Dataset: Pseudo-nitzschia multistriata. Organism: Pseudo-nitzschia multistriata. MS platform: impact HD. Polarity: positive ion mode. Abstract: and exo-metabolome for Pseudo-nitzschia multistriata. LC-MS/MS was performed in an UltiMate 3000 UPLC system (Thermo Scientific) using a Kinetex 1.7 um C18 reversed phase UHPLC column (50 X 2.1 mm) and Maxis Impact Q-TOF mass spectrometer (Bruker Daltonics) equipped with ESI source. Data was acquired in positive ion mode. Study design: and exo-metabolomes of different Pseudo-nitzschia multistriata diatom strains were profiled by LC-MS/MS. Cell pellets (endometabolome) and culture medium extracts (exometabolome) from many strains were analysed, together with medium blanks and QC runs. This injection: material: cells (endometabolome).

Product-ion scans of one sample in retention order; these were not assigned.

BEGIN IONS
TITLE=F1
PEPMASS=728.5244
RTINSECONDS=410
86.0611 3
124.9697 3
184.0500 100
185.0534 6
496.2653 3
497.2693 3
552.3257 3
553.3371 3
554.3434 2
609.4034 2
610.3983 2
685.4366 22
686.4426 13
687.4413 6
728.5272 6
END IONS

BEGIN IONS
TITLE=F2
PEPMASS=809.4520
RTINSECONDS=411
133.0668 4
137.0683 5
137.1024 5
173.1073 7
184.0498 17
186.0534 5
285.2226 7
308.2174 4
325.2235 5
345.1942 7
353.2550 5
376.9774 5
495.2679 5
556.2327 7
579.2186 6
579.2864 6
581.4260 5
583.4322 100
584.4376 36
585.4442 15
805.4076 6
806.4257 16
806.5522 4
807.4346 43
809.4464 22
END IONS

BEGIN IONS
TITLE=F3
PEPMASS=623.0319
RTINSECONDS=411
125.9617 4
245.9194 4
287.9347 4
289.9285 6
290.9112 6
311.9343 4
329.9458 4
331.9435 10
351.9495 5
373.9563 4
393.9611 22
394.9633 4
411.9737 4
413.9680 14
415.9631 12
416.9561 5
455.9811 20
457.9799 5
475.9887 29
477.9828 38
478.9856 5
540.0040 100
541.0060 9
558.0134 34
559.0161 5
623.0312 100
END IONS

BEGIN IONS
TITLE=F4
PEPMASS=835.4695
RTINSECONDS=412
184.0486 5
185.0571 4
230.9755 6
285.2196 3
325.2191 8
326.2321 4
342.0470 4
381.2270 5
399.2375 13
400.2394 5
419.2252 3
479.2109 3
609.4495 100
610.4527 40
611.4590 9
832.4373 4
833.4447 6
835.4683 13
END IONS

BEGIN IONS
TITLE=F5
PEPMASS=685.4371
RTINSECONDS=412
236.1271 4
683.3252 5
683.4346 6
685.4399 100
END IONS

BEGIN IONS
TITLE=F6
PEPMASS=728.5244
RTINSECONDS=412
184.0492 100
185.0534 7
194.9742 2
197.0595 2
207.0796 2
496.2705 3
497.2602 3
498.2641 3
552.3344 2
553.3312 3
554.3410 3
609.4026 2
610.3993 2
685.4371 25
686.4427 12
687.4408 5
728.5279 7
END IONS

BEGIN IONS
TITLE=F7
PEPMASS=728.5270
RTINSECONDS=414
69.0045 2
124.9698 2
173.1067 2
184.0497 100
185.0518 11
495.2654 3
496.2520 2
498.2684 3
552.3268 2
554.3339 4
666.4673 2
685.4368 23
686.4407 23
687.4506 5
728.5176 3
END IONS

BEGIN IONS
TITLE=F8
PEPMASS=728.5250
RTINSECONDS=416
86.0601 2
184.0497 100
185.0561 4
283.2492 2
311.2414 2
498.2659 2
552.3293 2
553.3422 3
554.3456 4
610.3990 2
685.3647 2
685.4318 30
686.4453 16
687.4473 4
728.5209 2
END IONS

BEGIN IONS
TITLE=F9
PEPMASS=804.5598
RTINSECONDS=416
123.0483 5
184.0506 100
185.0553 13
495.2676 3
551.3277 4
555.2029 7
579.2209 4
580.2183 3
583.4349 13
607.3902 3
663.4563 3
804.5659 6
END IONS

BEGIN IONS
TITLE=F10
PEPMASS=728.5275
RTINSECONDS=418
98.9474 2
124.9665 4
162.9491 2
184.0498 100
185.0516 7
347.1720 2
363.1687 2
496.2608 3
552.3329 2
553.3312 5
554.3404 3
685.4336 34
686.4371 18
687.4340 5
688.4587 3
726.4511 2
728.5242 6
END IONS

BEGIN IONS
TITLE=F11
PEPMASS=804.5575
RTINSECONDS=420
86.0577 4
124.9680 3
138.0630 3
139.0665 4
184.0495 100
185.0511 3
186.0538 5
551.3260 4
555.2170 5
577.2177 3
579.2123 4
583.4295 10
801.5901 3
804.5573 7
END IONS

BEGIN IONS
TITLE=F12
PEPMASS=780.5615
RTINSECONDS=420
86.0578 4
97.0271 2
116.1112 3
118.0898 3
122.0640 16
124.9681 3
184.0499 100
185.0550 7
186.0530 2
229.1997 2
285.2259 3
311.2381 2
325.2225 3
349.2229 3
495.2629 6
547.4670 2
551.3283 5
557.4139 18
558.4144 5
559.4327 16
608.3985 2
778.5317 3
END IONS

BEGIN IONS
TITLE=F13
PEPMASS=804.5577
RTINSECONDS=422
124.9712 3
184.0497 100
185.0515 4
217.1187 2
217.1761 2
285.2191 3
379.1737 2
495.2600 2
555.2115 7
579.2224 3
583.4302 8
801.5813 3
804.5545 3
END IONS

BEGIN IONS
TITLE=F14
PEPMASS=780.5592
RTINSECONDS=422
86.0605 4
116.1114 4
118.0912 2
122.0665 8
124.0539 2
124.9695 3
135.0878 2
148.9926 2
184.0497 100
185.0538 5
325.2147 4
347.2115 2
377.1824 2
495.2603 2
551.2425 3
551.3331 4
552.3370 2
555.2211 2
555.3950 6
556.4076 2
557.4186 11
558.4145 2
559.4343 11
560.4317 2
575.2468 2
596.3165 2
607.4011 2
608.3959 2
663.4558 2
780.5623 2
END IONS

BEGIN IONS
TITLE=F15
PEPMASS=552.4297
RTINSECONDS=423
95.0508 21
105.0362 28
107.0524 29
109.0673 15
119.0537 38
121.0692 27
123.0858 17
131.0554 18
133.0715 28
135.0516 18
143.0564 18
145.0730 35
147.0885 20
157.0750 30
159.0895 28
161.1056 22
165.1019 15
169.0771 16
171.0930 34
175.1235 14
177.1409 20
183.0945 26
185.1092 19
191.1199 30
195.0920 14
197.1105 14
205.1375 100
206.1407 25
209.1102 16
211.1277 23
239.1614 16
336.2340 31
337.2400 15
459.3566 39
460.3634 15
472.3615 31
END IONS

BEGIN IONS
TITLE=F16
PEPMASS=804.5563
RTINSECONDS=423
138.0604 3
184.0499 100
185.0538 11
273.1654 4
297.1660 3
433.2098 3
521.4419 3
555.2151 5
577.2167 4
579.2220 3
583.4341 10
631.4409 3
END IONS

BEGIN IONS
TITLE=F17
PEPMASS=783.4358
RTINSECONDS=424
68.0509 3
86.0599 3
118.0908 8
119.0947 3
122.0645 37
123.0661 7
124.0554 39
184.0504 100
185.0530 7
186.0662 4
325.2211 5
326.2234 4
349.2244 9
439.1996 5
479.2187 5
495.2626 26
496.2643 6
551.2485 6
551.3256 44
552.3312 8
553.3484 3
555.2187 8
557.4171 27
558.4135 9
559.4298 70
560.4360 15
561.4409 6
575.2461 3
607.3937 40
608.3974 9
663.4547 22
664.4555 14
780.5612 3
781.4390 7
781.5485 6
783.4308 34
END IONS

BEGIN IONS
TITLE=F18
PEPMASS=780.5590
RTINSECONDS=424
116.1094 2
118.0928 3
122.0648 12
124.9703 3
146.9549 2
147.0901 2
184.0496 100
185.0537 6
285.2305 4
325.2216 3
495.2663 2
549.4888 3
551.3220 8
555.2195 2
555.3912 2
557.4134 9
558.4201 4
559.4304 14
778.5413 2
780.5560 3
END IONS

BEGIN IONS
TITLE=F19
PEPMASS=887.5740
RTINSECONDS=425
374.9785 4
459.2079 4
473.2280 7
487.2422 7
515.2370 29
516.2465 8
533.2459 8
547.2695 4
549.2341 4
575.2631 63
576.2670 24
592.2646 13
593.2751 18
594.2808 8
608.2595 8
609.2659 10
610.2833 4
611.2209 4
869.5729 18
870.5682 7
885.5682 9
887.5720 100
END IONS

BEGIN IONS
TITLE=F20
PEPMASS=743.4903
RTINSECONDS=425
80.0104 5
85.8804 6
176.9697 9
194.9809 100
221.0936 5
429.2668 5
495.2626 20
496.2631 9
497.2688 7
514.2495 6
541.3350 5
549.4899 17
551.3260 38
552.3197 7
571.4648 7
607.3969 28
608.3951 16
663.4555 17
664.4545 9
741.4650 7
743.4875 7
END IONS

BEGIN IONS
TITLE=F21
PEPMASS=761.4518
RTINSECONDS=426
102.0920 9
147.0880 6
184.0505 37
262.2394 6
303.1466 6
325.2257 15
363.1680 6
495.2647 13
535.4326 100
536.4330 39
537.4332 6
551.2473 10
551.3256 10
552.2442 8
554.2576 8
607.3882 13
608.3867 5
663.4722 7
758.6195 10
759.5931 6
761.4518 10
END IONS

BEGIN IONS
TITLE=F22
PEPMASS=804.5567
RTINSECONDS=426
109.0684 3
123.0497 3
124.0537 2
124.9703 2
146.1246 4
184.0496 100
185.0497 2
194.9843 3
235.1922 3
273.1685 3
555.2198 6
577.2054 3
583.4321 5
619.4701 4
801.5543 3
END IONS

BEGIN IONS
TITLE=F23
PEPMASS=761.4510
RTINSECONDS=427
102.0904 8
107.0508 6
151.0476 6
184.0449 6
211.1811 5
230.9751 5
248.9876 5
267.1507 5
285.2220 8
309.2289 5
325.2229 15
381.1859 5
495.2616 12
533.4175 8
535.4319 100
536.4348 38
537.4407 5
551.2467 11
551.3265 7
552.3313 5
607.3925 12
608.3964 12
663.4591 8
744.6141 5
758.6241 13
759.6253 6
END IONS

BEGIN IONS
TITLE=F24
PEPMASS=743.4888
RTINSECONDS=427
80.0117 13
123.0473 5
184.0492 6
194.9802 100
195.0720 5
195.9825 7
219.1924 4
237.2039 4
439.1991 9
440.1991 4
495.2660 6
496.2621 6
549.4870 11
550.4884 8
551.3290 18
552.3364 6
569.4545 6
572.4670 6
607.3945 11
608.3928 8
663.4637 6
664.4551 5
741.4744 4
741.6069 4
743.4943 10
END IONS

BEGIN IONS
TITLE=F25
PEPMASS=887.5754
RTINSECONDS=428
338.1528 4
473.2321 6
487.2530 4
495.2727 4
517.2596 6
533.2502 13
534.2604 5
547.3300 5
549.2471 13
550.2493 4
575.2646 24
576.2680 14
592.2672 14
593.2756 26
594.2746 7
608.2611 13
609.2700 20
610.2747 9
869.5644 10
870.5576 4
885.4774 4
885.5732 6
887.5728 100
END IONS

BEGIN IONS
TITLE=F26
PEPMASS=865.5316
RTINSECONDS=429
202.1578 5
207.1040 6
233.1736 3
374.9768 4
392.9890 3
533.2501 28
534.2516 15
592.2642 40
593.2743 100
594.2779 28
595.2797 9
863.5309 6
865.5337 64
END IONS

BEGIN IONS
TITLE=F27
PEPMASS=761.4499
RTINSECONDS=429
93.0350 4
100.0398 4
102.0931 11
151.0465 6
184.0498 12
191.0827 4
253.0883 4
285.2292 5
311.2427 4
325.2192 11
451.1945 5
495.2617 6
533.4301 4
535.4302 100
536.4352 41
537.4351 11
551.2410 14
551.3251 14
552.2480 9
607.3950 11
758.6299 6
761.4494 13
END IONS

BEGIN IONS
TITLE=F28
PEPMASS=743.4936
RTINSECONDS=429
80.0124 9
123.0495 7
184.0481 5
194.9804 100
195.9836 7
196.9825 4
209.0580 6
440.1939 4
495.2621 26
496.2652 12
521.4094 5
547.4713 4
549.4728 6
550.4950 5
551.3225 13
552.3259 6
607.3850 22
608.3981 13
663.4595 7
741.4696 5
END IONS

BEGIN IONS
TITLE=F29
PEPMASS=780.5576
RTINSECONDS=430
116.1105 2
118.0881 3
122.0643 22
142.9842 2
184.0499 100
185.0529 11
186.0530 4
230.9785 2
495.2562 4
551.3195 5
555.2109 5
555.4044 2
557.4168 4
558.4162 2
559.4282 6
572.4685 2
607.3914 2
663.4501 2
777.5782 2
END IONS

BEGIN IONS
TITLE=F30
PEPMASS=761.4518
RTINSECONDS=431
102.0936 11
184.0490 13
225.1087 6
285.2267 5
286.2286 3
307.2173 3
308.2210 4
325.2247 16
326.2418 4
341.0517 4
495.2623 11
535.4327 100
536.4350 31
537.4402 4
551.2419 8
551.3282 9
552.3393 8
607.3920 4
619.4620 3
757.6338 6
758.6219 11
761.4524 10
END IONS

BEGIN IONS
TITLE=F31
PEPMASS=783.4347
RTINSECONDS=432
86.0604 4
118.0889 5
122.0647 23
123.0676 5
124.0558 30
165.0642 3
184.0504 100
185.0550 12
186.0550 4
230.9749 4
285.2262 2
288.9828 2
325.2244 3
347.2104 3
349.2258 3
439.2008 4
440.1978 2
495.2642 28
496.2754 4
551.3305 21
552.3224 6
555.2177 16
556.2194 4
557.2208 2
557.4113 8
558.4261 4
559.4336 17
560.4351 12
607.3895 17
608.4028 5
663.4557 16
664.4585 4
780.5582 5
781.3910 3
783.4371 40
END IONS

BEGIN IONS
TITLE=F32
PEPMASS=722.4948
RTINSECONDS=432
109.0669 1
137.1035 2
147.0863 1
237.2009 3
247.2229 2
283.2481 2
311.2453 1
363.1619 3
383.1279 5
423.1920 2
439.1960 21
440.1991 7
441.1906 1
495.2605 86
496.2656 35
497.2599 3
547.4709 3
548.4791 1
549.4884 13
550.4911 4
551.2581 1
551.3271 100
551.5024 2
552.3292 39
553.3368 9
554.3348 2
607.3929 72
608.3947 28
609.3984 9
610.4044 2
663.4524 38
664.4581 18
665.4588 3
685.4379 13
686.4410 3
END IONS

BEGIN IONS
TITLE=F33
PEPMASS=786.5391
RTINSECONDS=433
122.0649 40
123.0697 8
124.0553 100
125.0599 5
127.0916 7
147.0904 5
184.0533 4
194.9803 18
262.2343 4
349.2228 7
367.1600 5
439.1972 9
440.1998 4
479.2068 4
495.2614 47
496.2735 16
551.3283 68
552.3299 18
553.3246 5
555.2203 15
556.2189 6
557.4134 12
558.4247 6
559.4316 50
560.4337 12
561.4354 4
607.3880 80
608.3939 24
617.4756 4
663.4553 24
664.4575 22
665.4612 5
727.3804 4
783.4356 53
784.4326 26
END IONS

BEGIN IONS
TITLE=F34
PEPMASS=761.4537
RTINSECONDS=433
102.0935 7
151.0506 3
184.0500 11
285.2274 4
309.2273 3
325.2215 16
326.2294 3
495.2592 3
496.2594 6
535.4315 100
536.4370 30
537.4416 4
551.2451 5
551.3216 5
552.2484 4
578.4622 3
607.3926 13
663.4572 4
664.4615 3
757.6280 3
758.6280 3
761.4531 12
END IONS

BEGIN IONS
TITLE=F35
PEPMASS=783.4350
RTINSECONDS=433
86.0586 5
118.0931 7
121.0717 5
122.0654 36
123.0665 6
124.0553 47
124.9709 3
161.1077 3
165.0669 3
181.0678 3
184.0500 100
185.0544 6
186.0536 5
273.1656 3
325.2221 3
326.2209 4
439.1933 8
495.2667 24
496.2674 5
551.3276 37
552.3243 9
553.1965 4
555.2185 21
556.2164 4
557.4181 12
558.4351 5
559.4319 24
560.4370 6
607.3925 37
608.3950 10
663.4518 18
664.4471 3
780.5630 5
781.4425 5
781.5533 3
783.4333 57
END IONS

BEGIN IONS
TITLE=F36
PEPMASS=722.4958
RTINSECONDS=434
109.0713 2
137.1058 2
141.0654 2
184.0475 2
283.2474 2
313.2599 2
383.1305 6
439.1979 23
440.2010 4
441.2009 2
495.2619 98
496.2647 31
497.2714 4
547.4586 2
549.4826 9
550.4913 5
551.3270 100
551.4896 2
552.3304 50
553.3337 7
607.3909 81
608.3929 32
609.3946 5
663.4554 39
664.4548 17
665.4559 4
685.4359 21
686.4340 2
END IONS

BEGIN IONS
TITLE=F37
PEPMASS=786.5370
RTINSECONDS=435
122.0646 65
123.0133 5
123.0500 7
123.0682 11
124.0564 80
125.0558 8
184.0451 14
194.9811 16
273.1690 6
325.2240 7
439.2067 13
479.2269 10
480.2165 6
495.2592 41
496.2608 25
551.3263 100
552.3302 54
555.2192 20
556.2219 8
557.4186 12
559.4311 61
560.4345 27
607.3892 64
608.3961 44
609.3951 9
663.4545 49
664.4584 19
665.4588 7
783.4365 70
784.4357 48
END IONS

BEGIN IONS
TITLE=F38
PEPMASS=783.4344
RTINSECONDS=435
109.0678 3
118.0910 4
122.0650 46
123.0678 4
124.0556 25
124.9670 3
184.0497 100
185.0528 10
186.0551 5
270.9659 4
307.2096 3
495.2610 22
496.2646 7
549.4875 5
551.2535 4
551.3282 29
552.3278 10
555.2173 22
556.2222 11
557.2278 4
557.4099 7
558.4171 4
559.4292 16
560.4285 6
607.3896 27
608.3917 10
663.4543 14
664.4554 10
781.4333 3
781.6296 3
783.4340 55
END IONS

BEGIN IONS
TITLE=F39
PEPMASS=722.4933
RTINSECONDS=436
135.0861 1
184.0477 3
237.2013 2
283.2463 1
313.2566 2
383.1295 3
439.1990 18
440.2020 5
495.2626 91
496.2643 24
497.2729 4
547.4663 1
548.4810 2
549.4846 9
550.4955 5
551.3264 100
552.3288 36
553.3292 7
607.3895 77
608.3958 32
609.3964 6
663.4558 39
664.4592 20
665.4675 2
666.4701 3
685.4308 14
686.4445 4
END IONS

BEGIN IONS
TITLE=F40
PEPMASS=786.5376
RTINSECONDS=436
122.0651 54
123.0676 14
124.0560 100
125.0580 13
127.0940 8
184.0459 6
194.9815 6
273.1679 7
325.2202 5
341.0407 7
439.1947 14
495.2627 73
496.2638 33
551.3258 93
552.3285 28
553.3353 9
555.2209 19
556.2248 15
557.4255 8
559.4357 38
560.4393 14
561.4288 7
607.3903 87
608.3951 26
663.4588 54
664.4645 20
665.4569 13
783.4324 81
784.4401 38
END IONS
